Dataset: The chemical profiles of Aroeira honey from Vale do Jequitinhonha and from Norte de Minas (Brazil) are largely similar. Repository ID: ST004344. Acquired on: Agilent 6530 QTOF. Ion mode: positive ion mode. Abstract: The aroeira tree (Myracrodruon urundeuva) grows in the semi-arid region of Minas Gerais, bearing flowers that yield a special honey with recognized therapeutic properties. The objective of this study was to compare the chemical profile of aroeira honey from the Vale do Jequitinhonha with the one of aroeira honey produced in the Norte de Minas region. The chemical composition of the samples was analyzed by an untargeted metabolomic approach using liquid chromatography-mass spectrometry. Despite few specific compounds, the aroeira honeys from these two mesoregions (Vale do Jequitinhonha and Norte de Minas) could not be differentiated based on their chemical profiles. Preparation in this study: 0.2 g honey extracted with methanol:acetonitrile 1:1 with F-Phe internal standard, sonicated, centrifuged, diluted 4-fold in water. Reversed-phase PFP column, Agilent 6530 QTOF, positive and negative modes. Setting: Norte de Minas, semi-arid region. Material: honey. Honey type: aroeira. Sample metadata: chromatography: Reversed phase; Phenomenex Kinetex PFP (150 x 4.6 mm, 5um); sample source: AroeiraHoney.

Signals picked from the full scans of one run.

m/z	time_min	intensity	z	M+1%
289.163	9.31	4.1e3	-	-
445.162	9.31	1.7e3	-	-
336.107	9.31	1.5e3	-	-
215.083	9.32	1.8e3	-	-
353.303	9.32	1.5e3	-	-
134.892	9.32	1.3e3	-	-
129.101	9.32	1.3e3	-	-
391.283	9.33	2.1e3	-	-
279.159	9.33	1.8e3	-	-
441.805	9.33	1.4e3	-	-
179.070	9.33	1.2e3	-	-
357.144	9.34	2.8e3	-	-
121.031	9.34	2.3e3	-	-
315.156	9.34	2.0e3	-	-
413.172	9.34	1.6e3	-	-
109.029	9.34	1.4e3	-	-
273.184	9.34	1.2e3	-	-
317.112	9.34	1.1e3	-	-
414.163	9.34	1.1e3	-	-
337.091	9.35	2.6e3	-	-
149.057	9.35	2.1e3	-	-
430.151	9.35	2.0e3	-	-
139.075	9.35	1.9e3	-	-
329.170	9.36	1.9e3	-	-
408.166	9.36	1.4e3	-	-
389.177	9.36	1.4e3	-	-
123.116	9.36	1.3e3	-	-
171.093	9.36	1.2e3	-	-
129.104	9.36	1.1e3	-	-
429.165	9.36	2.3e3	-	-
204.013	9.36	1.7e3	-	-
123.044	9.36	1.7e3	-	-
385.051	9.36	1.4e3	-	-
244.047	9.36	1.4e3	-	-
300.995	9.36	1.4e3	-	-
236.147	9.36	1.2e3	-	-
381.117	9.37	4.5e3	1	19
265.003	9.37	4.3e3	-	-
347.123	9.37	4.0e3	-	-
191.002	9.37	3.6e3	-	-
251.014	9.37	3.4e3	-	-
107.049	9.37	3.2e3	-	-
399.042	9.37	2.5e3	1	37
195.977	9.37	2.0e3	-	-
109.063	9.37	1.7e3	-	-
421.021	9.37	1.3e3	-	-
395.079	9.37	1.2e3	-	-
352.108	9.37	1.2e3	-	-
265.006	9.38	4.0e3	-	-
249.025	9.38	3.1e3	-	-
153.029	9.38	1.9e3	-	-
275.997	9.38	1.8e3	-	-
175.008	9.38	1.6e3	-	-
147.983	9.38	1.5e3	-	-
130.064	9.38	1.5e3	-	-
111.044	9.38	1.4e3	-	-
418.155	9.38	1.2e3	-	-
427.040	9.38	1.2e3	-	-
379.101	9.39	5.1e3	1	19
218.997	9.39	4.9e3	-	-
286.201	9.39	2.7e3	1	26
358.155	9.39	2.4e3	-	-
303.100	9.39	1.6e3	-	-
255.112	9.39	1.4e3	-	-
105.044	9.39	1.1e3	-	-
216.978	9.39	1.1e3	-	-
123.081	9.40	4.1e3	1	13
471.153	9.40	2.2e3	-	-
161.133	9.40	1.6e3	-	-
165.127	9.40	1.6e3	-	-
432.259	9.40	1.4e3	-	-
441.121	9.40	1.3e3	-	-
360.135	9.40	1.3e3	-	-
216.126	9.40	1.2e3	-	-
605.194	9.40	1.2e3	-	-
273.126	9.41	3.9e3	-	-
333.144	9.41	3.2e3	-	-
149.096	9.41	3.1e3	-	-
189.127	9.41	2.8e3	-	-
151.076	9.41	1.9e3	-	-
147.117	9.41	1.8e3	-	-
464.176	9.41	1.7e3	-	-
348.133	9.41	1.5e3	-	-
467.140	9.41	1.3e3	-	-
419.317	9.41	1.2e3	-	-
450.230	9.41	1.2e3	-	-
560.220	9.41	1.1e3	-	-
165.129	9.41	1.1e3	-	-
119.086	9.41	2.3e3	-	-
121.101	9.41	1.4e3	-	-
373.184	9.42	5.2e3	1	25
445.159	9.42	3.1e3	1	25
374.179	9.42	1.6e3	-	-
371.228	9.43	3.1e3	-	-
313.120	9.43	1.8e3	-	-
345.151	9.43	1.4e3	-	-
273.124	9.44	4.1e3	1	24
388.254	9.44	1.6e3	-	-
329.118	9.44	1.1e3	-	-
215.126	9.45	5.4e3	-	-
463.172	9.45	4.2e3	-	-
335.162	9.45	3.1e3	-	-
335.105	9.45	1.1e3	-	-
174.077	9.46	1.2e3	-	-
382.148	9.46	1.1e3	-	-
302.137	9.47	3.9e3	-	-
245.133	9.47	1.2e3	-	-
265.023	9.47	1.2e3	-	-
339.087	9.47	1.1e3	-	-
265.102	9.47	1.1e3	-	-
251.121	9.48	2.3e3	-	-
216.129	9.48	1.2e3	-	-
120.081	9.49	2.6e3	-	-
253.136	9.49	1.8e3	-	-
485.164	9.49	1.4e3	-	-
185.108	9.50	3.6e3	-	-
209.113	9.50	2.1e3	-	-
317.115	9.50	1.2e3	-	-
133.100	9.50	1.1e3	-	-
315.156	9.51	2.4e3	-	-
245.079	9.51	1.3e3	-	-
297.240	9.52	3.0e3	-	-
407.190	9.52	2.4e3	-	-
363.112	9.52	1.3e3	-	-
121.029	9.52	3.3e3	-	-
329.173	9.52	2.7e3	-	-
267.119	9.52	2.3e3	-	-
105.034	9.52	1.6e3	-	-
255.269	9.52	1.5e3	-	-
579.293	9.52	1.3e3	-	-
158.155	9.52	1.2e3	-	-
279.161	9.53	1.5e3	-	-
379.097	9.53	1.4e3	-	-
547.201	9.53	1.2e3	-	-
330.175	9.53	1.2e3	-	-
188.071	9.54	4.6e3	1	15
297.097	9.54	1.8e3	-	-
261.044	9.54	1.5e3	-	-
364.137	9.54	1.3e3	-	-
325.270	9.54	1.3e3	-	-
391.284	9.55	2.3e3	-	-
943.993	9.55	1.8e3	-	-
307.079	9.55	1.4e3	-	-
158.060	9.55	1.3e3	-	-
493.183	9.55	1.2e3	1	44
445.796	9.56	2.1e3	-	-
110.068	9.56	1.5e3	-	-
243.117	9.57	1.3e3	-	-
399.131	9.57	1.2e3	-	-
448.180	9.57	1.1e3	-	-
120.045	9.58	2.1e3	-	-
273.181	9.58	1.2e3	-	-
170.996	9.58	1.2e3	-	-
338.094	9.58	1.2e3	-	-
281.101	9.58	1.1e3	-	-
321.095	9.58	4.1e3	-	-
473.192	9.58	3.5e3	1	34
161.060	9.58	2.2e3	-	-
162.055	9.58	1.2e3	-	-
385.084	9.58	1.2e3	-	-
243.109	9.58	1.1e3	-	-
109.065	9.59	4.9e3	-	-
488.156	9.59	1.8e3	-	-
179.071	9.59	1.7e3	-	-
136.075	9.59	1.5e3	-	-
464.175	9.59	1.2e3	-	-
217.103	9.59	1.1e3	-	-
274.109	9.60	2.6e3	-	-
116.050	9.60	1.6e3	-	-
450.193	9.60	1.6e3	-	-
475.171	9.60	1.4e3	-	-
429.239	9.60	1.1e3	-	-
179.069	9.61	2.8e3	-	-
172.041	9.61	1.6e3	-	-
265.133	9.61	1.1e3	-	-
458.145	9.62	1.8e3	1	40
126.967	9.62	1.6e3	-	-
172.038	9.62	1.3e3	-	-
273.128	9.63	3.0e3	-	-
304.193	9.63	1.5e3	-	-
284.111	9.63	3.7e3	-	-
260.092	9.63	3.0e3	1	27
254.119	9.63	1.7e3	-	-
335.105	9.63	1.5e3	-	-
319.173	9.64	3.1e3	-	-
273.124	9.64	3.0e3	-	-
173.106	9.64	2.0e3	-	-
394.143	9.64	1.4e3	-	-
355.167	9.64	1.3e3	-	-
230.012	9.64	1.3e3	-	-
377.142	9.64	1.2e3	-	-
361.132	9.64	1.2e3	-	-
419.125	9.65	3.3e3	-	-
379.099	9.65	1.2e3	-	-
390.156	9.66	1.3e3	-	-
214.180	9.66	1.2e3	-	-
225.103	9.66	1.2e3	-	-
128.050	9.66	1.1e3	-	-
289.162	9.67	5.2e3	1	20
110.975	9.67	3.0e3	-	-
